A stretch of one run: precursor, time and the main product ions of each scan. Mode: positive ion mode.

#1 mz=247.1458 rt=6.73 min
104.9494   70
107.0175   132
107.9243   84
124.0483   1000
125.0513   96
148.0533   146
149.0538   65
165.0806   104
184.8608   188

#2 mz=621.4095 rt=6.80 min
148.9863   18
160.0062   21
184.8601   65
195.0598   23
259.0559   16
274.9109   20
287.9303   32
291.9218   23
331.9293   24
346.7758   17
351.9386   25
371.9662   19
391.9625   15
393.9602   27
413.9675   30
455.9801   34
475.9834   28
477.9807   113
540.0021   202
541.0060   18
558.0118   95
619.1836   17
619.4154   35
619.4988   19
621.4120   1000

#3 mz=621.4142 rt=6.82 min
104.9487   23
134.9675   22
144.9805   17
184.8598   86
195.0618   18
196.0675   21
284.7960   21
290.9135   18
311.9329   18
331.9402   30
346.7732   21
393.9622   22
413.9689   19
415.9611   37
455.9733   65
457.9705   25
475.9862   46
477.9856   69
520.2692   18
540.0016   258
541.0073   45
558.0122   81
618.5984   26
619.1887   32
619.4268   50
621.4125   1000

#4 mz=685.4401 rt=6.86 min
184.8615   23
346.7750   25
351.1866   12
421.1201   19
519.2559   44
521.4063   57
543.3863   22
685.4370   1000

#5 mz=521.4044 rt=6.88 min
184.8582   36
195.0621   13
251.1156   14
519.2576   442
519.4031   15
521.4041   1000

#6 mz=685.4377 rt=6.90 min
184.8603   30
186.9658   12
195.0597   17
447.7056   13
519.2551   76
520.2570   17
521.4045   283
522.4061   111
543.3870   69
544.3907   28
601.4366   12
683.4550   12
685.4402   1000

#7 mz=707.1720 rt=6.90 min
184.8572   63
195.0588   54
207.0996   61
286.9854   45
355.0550   60
356.0707   49
521.4083   427
522.4074   351
523.4073   104
543.3921   42
551.3237   137
607.3917   106
663.4529   87
704.5559   37
705.2501   43
707.1717   1000

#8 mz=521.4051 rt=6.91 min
184.8619   5
519.2578   152
521.4050   1000

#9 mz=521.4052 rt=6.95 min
176.0412   15
184.8622   41
293.1204   16
357.2662   18
519.2584   688
521.4040   1000

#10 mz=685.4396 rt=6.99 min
107.0463   8
184.8602   27
186.9649   10
195.0590   20
237.0105   9
307.1949   8
323.1341   8
337.0908   11
519.2549   39
520.2698   9
521.4051   61
522.4055   31
543.3839   14
600.4307   9
682.3838   8
683.4937   9
685.4384   1000

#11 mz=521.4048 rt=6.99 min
104.9485   25
184.8610   99
357.2764   21
519.2588   1000
521.4062   671

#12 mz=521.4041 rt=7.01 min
132.9500   20
160.0083   20
184.8595   60
519.2578   1000
521.4048   502

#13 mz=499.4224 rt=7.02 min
132.0450   31
156.9562   21
160.0431   1000
161.0466   104
177.0736   62
184.8599   116
185.8625   42
340.3507   46
482.4010   35
483.3985   27
497.2304   24
497.2705   39
499.4213   29

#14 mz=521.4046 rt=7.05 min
160.0043   25
184.8600   77
237.0124   20
519.2588   1000
521.4042   769

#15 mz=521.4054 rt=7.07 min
160.9857   21
184.8616   86
519.2588   1000
521.4054   608

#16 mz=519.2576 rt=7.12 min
104.9510   18
134.9679   19
184.8608   88
186.9663   22
195.0591   21
196.9662   16
516.4398   18
517.3705   36
519.2567   1000

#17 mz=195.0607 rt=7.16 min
83.0129   49
108.9976   50
110.0301   231
123.0040   144
138.0302   1000
139.0336   62
195.0607   307

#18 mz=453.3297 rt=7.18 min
104.9507   89
134.9668   55
184.8604   301
186.9702   94
188.0196   130
223.1038   55
226.8544   61
453.3284   1000

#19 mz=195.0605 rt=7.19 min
83.0129   58
108.9991   36
110.0300   256
123.0037   127
138.0305   1000
139.0328   73
195.0603   313

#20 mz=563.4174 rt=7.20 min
134.9662   16
148.9830   11
160.9860   16
181.0577   11
184.8609   82
185.8597   16
281.2809   28
282.2663   82
283.2637   30
299.2898   23
309.3109   44
310.2934   140
311.2972   11
318.9070   21
327.3224   33
399.0607   13
498.8627   11
519.2640   14
547.9058   11
559.5173   11
560.5190   99
561.4051   16
561.5248   28
563.4168   1000

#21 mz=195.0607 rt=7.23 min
68.9926   22
83.0123   70
108.9990   26
110.0297   211
111.0338   20
123.0043   140
138.0302   1000
139.0335   65
195.0609   236

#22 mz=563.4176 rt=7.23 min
104.9495   36
132.9495   16
134.9678   22
148.8944   15
184.8588   116
189.0246   17
200.8356   16
242.8249   15
281.2751   26
282.2619   187
283.2608   27
299.2916   63
310.2975   240
311.2993   37
318.9101   16
327.3239   46
337.0899   17
346.7747   16
383.1779   19
384.7726   15
399.0550   20
519.2464   16
560.5173   167
561.2516   17
561.3900   33
561.5331   34
563.4156   1000

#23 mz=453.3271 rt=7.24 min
104.9513   38
184.8596   97
186.9655   23
188.0135   185
311.1347   34
337.1597   24
451.1587   24
453.3278   1000

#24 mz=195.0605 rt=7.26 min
83.0120   84
108.9971   24
110.0297   275
123.0032   99
138.0303   1000
139.0321   56
195.0607   307

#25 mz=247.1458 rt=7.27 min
80.8985   53
80.9847   64
83.0129   80
107.0174   124
107.9241   62
124.0479   1000
125.0503   54
148.0531   350
162.9649   75
165.0839   90
184.8606   80
189.0889   64

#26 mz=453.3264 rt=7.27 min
104.9501   232
120.9458   78
123.0044   67
134.9673   71
146.9659   55
184.8607   297
186.9703   87
188.0189   140
191.0009   48
209.0535   62
223.0703   50
235.1094   49
279.1418   67
293.1198   49
453.3284   1000

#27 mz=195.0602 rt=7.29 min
83.0121   89
108.9979   46
110.0296   265
123.0038   137
138.0299   1000
139.0327   85
195.0610   270

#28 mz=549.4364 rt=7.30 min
104.9474   16
120.9418   13
134.9612   16
184.8598   47
195.0722   12
298.3341   13
346.7773   12
547.3908   14
549.4368   1000

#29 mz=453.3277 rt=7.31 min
104.9498   162
107.9237   45
120.9488   48
123.0019   48
132.9523   52
134.9672   56
160.9826   45
184.8598   180
186.9660   122
188.0135   227
189.0217   45
233.0869   45
253.0817   56
281.0851   44
321.1557   47
451.1971   54
453.3289   1000

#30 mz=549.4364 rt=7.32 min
104.9517   32
156.9555   42
184.8610   238
186.9683   43
197.0554   31
262.2313   34
346.7754   60
546.3988   53
547.3517   35
547.3851   44
549.4365   1000

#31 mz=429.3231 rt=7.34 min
104.9475   78
107.9259   50
182.8664   83
184.8604   311
186.9650   109
209.0107   53
229.0418   53
284.7911   74
345.2259   63
427.2998   83
429.3225   1000

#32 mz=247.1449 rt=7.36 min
104.9488   91
107.0191   122
124.0481   1000
125.0506   54
148.0526   340
162.9625   57
165.0829   158

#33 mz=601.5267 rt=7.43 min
104.9481   51
120.9473   48
160.0054   51
176.0359   50
184.8647   62
264.1511   61
279.0249   55
325.1938   54
341.1942   47
399.0565   53
519.2604   1000
520.2627   642
521.2648   87
598.4535   84
599.4067   202
599.4564   105
599.5137   181
601.5263   993

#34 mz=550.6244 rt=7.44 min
104.9499   107
134.9635   66
186.9662   74
193.0569   50
196.9640   36
298.3306   90
300.0417   35
346.7760   62
550.6250   1000

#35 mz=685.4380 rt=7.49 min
123.0002   6
197.0505   12
519.2544   36
520.2612   10
541.5203   6
682.5584   9
683.4395   15
683.5260   9
685.4368   1000

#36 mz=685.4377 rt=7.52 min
217.0834   6
519.2576   15
520.2664   9
683.3719   8
685.4380   1000

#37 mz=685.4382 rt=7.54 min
104.9507   6
184.8660   6
519.2565   22
520.2686   6
683.4406   6
685.4387   1000

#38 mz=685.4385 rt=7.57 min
184.8581   7
519.2592   22
683.6317   6
685.4376   1000

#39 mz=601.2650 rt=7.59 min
104.9478   82
134.9671   34
156.9512   35
160.9860   35
175.0038   61
184.8605   47
209.0533   38
237.0204   41
313.1557   37
324.1831   37
343.2046   73
437.2132   35
519.2567   1000
520.2613   243
521.2095   36
521.2643   97
598.3431   34
599.2981   38
599.3932   96
599.4592   127
599.5181   157

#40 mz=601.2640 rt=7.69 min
104.9498   57
148.9822   58
176.0353   46
181.0561   37
184.8626   38
264.1580   46
324.1815   55
325.2012   37
337.0872   43
343.2052   96
519.2587   1000
520.2648   335
521.2650   49
599.4697   101
599.5323   59

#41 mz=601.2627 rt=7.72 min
123.0006   56
134.9682   48
186.9683   60
267.0239   48
519.2585   1000
520.2633   246
521.2733   48
599.4612   81
599.5310   111

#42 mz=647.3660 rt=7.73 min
104.9510   14
123.0023   15
196.9736   10
313.1125   12
337.0939   19
341.1944   12
587.5561   13
608.4210   18
609.4269   11
644.4448   13
645.4912   12
647.3650   1000

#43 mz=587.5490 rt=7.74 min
160.9873   17
181.0536   18
186.9670   23
519.2467   16
565.9086   25
585.4484   28
587.5498   1000

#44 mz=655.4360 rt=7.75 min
123.0021   77
124.9804   56
180.0415   50
445.2702   278
446.2722   93
460.2896   897
461.2953   140
655.4321   1000

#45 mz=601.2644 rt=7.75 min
196.0828   56
266.9992   69
325.1609   54
445.3653   64
519.2596   1000
520.2604   469
521.2664   88
598.3282   73
599.2842   83
599.4441   73
599.5214   99
599.5634   101

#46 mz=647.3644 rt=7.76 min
181.0541   26
365.1265   21
379.2744   23
608.4260   71
609.4279   21
645.3358   23
645.4238   29
645.5408   27
647.3628   1000

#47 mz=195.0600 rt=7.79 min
68.9929   30
83.0115   38
107.0309   37
108.9970   66
110.0297   205
123.0028   132
138.0295   1000
139.0323   46
195.0594   315

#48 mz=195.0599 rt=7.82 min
68.9938   44
83.0142   105
108.9975   47
110.0294   239
111.0139   22
123.0040   102
138.0296   1000
139.0324   43
195.0591   249

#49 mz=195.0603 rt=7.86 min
83.0125   61
110.0293   312
123.0038   151
124.0085   38
138.0307   1000
139.0322   89
195.0602   388

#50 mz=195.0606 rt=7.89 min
68.9924   25
83.0116   46
108.9973   33
110.0301   272
111.0199   29
123.0048   243
138.0297   1000
139.0341   76
195.0617   397

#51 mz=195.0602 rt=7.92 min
83.0116   75
107.0315   34
108.9990   45
110.0299   200
123.0031   116
138.0302   1000
139.0324   67
195.0617   219

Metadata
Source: Pseudomonas fluorescens
Acquired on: impact HD
Sample: material: ground coffee culture extract; time: day 0; extract: 50% methanol in water
Project: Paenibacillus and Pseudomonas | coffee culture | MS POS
